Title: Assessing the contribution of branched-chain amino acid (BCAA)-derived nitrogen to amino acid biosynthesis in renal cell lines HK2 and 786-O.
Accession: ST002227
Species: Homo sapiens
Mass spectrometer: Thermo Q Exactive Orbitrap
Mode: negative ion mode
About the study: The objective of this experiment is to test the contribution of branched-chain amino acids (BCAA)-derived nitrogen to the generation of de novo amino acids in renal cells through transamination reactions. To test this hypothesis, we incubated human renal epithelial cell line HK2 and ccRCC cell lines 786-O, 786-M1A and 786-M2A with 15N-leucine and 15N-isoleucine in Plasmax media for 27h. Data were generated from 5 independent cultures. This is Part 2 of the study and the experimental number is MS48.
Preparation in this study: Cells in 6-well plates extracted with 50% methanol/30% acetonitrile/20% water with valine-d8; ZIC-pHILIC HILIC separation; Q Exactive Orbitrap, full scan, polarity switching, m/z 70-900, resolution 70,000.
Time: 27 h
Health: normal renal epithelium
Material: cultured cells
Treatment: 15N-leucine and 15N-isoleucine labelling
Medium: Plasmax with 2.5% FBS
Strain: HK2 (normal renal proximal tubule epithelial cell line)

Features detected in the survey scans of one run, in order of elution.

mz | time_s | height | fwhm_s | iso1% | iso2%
88.048 | 474 | 7.2e4 | 128 | - | -
153.071 | 476 | 5.3e4 | 53 | - | -
92.928 | 477 | 3.3e5 | 5 | - | -
94.925 | 477 | 3.1e5 | 5 | - | -
130.957 | 477 | 1.6e5 | 5 | - | -
78.919 | 477 | 1.2e5 | 25 | - | -
273.100 | 477 | 8.3e4 | 8 | - | -
219.185 | 477 | 7.9e4 | 17 | - | -
206.046 | 477 | 7.1e4 | 66 | - | -
95.980 | 479 | 3.4e5 | 23 | - | -
134.061 | 479 | 1.6e5 | 200 | - | -
164.038 | 479 | 1.5e5 | 19 | - | -
119.947 | 479 | 1.2e5 | 62 | - | -
183.081 | 482 | 3.3e5 | 5 | - | -
85.029 | 482 | 1.9e5 | 9 | - | -
289.069 | 482 | 6.2e4 | 15 | - | -
80.917 | 483 | 1.4e5 | 23 | - | -
249.170 | 483 | 9.5e4 | 109 | - | -
219.163 | 483 | 8.3e4 | 67 | - | -
94.977 | 486 | 5.4e4 | 23 | - | -
225.795 | 487 | 1.9e5 | 75 | - | -
267.024 | 488 | 1.4e5 | 18 | - | -
173.092 | 488 | 1.1e5 | 21 | - | -
273.882 | 488 | 6.0e4 | 46 | - | -
227.793 | 488 | 5.3e4 | 56 | - | -
219.185 | 490 | 8.6e4 | 22 | - | -
85.029 | 491 | 1.9e5 | 15 | - | -
289.006 | 491 | 6.2e4 | 18 | - | -
312.010 | 491 | 5.5e4 | 40 | - | -
138.019 | 492 | 6.5e5 | 12 | - | -
223.797 | 492 | 3.4e5 | 61 | - | -
76.970 | 492 | 2.6e5 | 52 | - | -
174.954 | 492 | 2.5e5 | 53 | - | -
221.800 | 492 | 2.4e5 | 62 | - | -
313.930 | 492 | 2.3e5 | 52 | - | -
310.901 | 492 | 1.6e5 | 47 | - | -
188.939 | 492 | 1.4e5 | 53 | - | -
142.917 | 492 | 9.3e4 | 57 | - | -
155.946 | 492 | 7.6e4 | 51 | - | -
301.071 | 492 | 6.7e4 | 178 | - | -
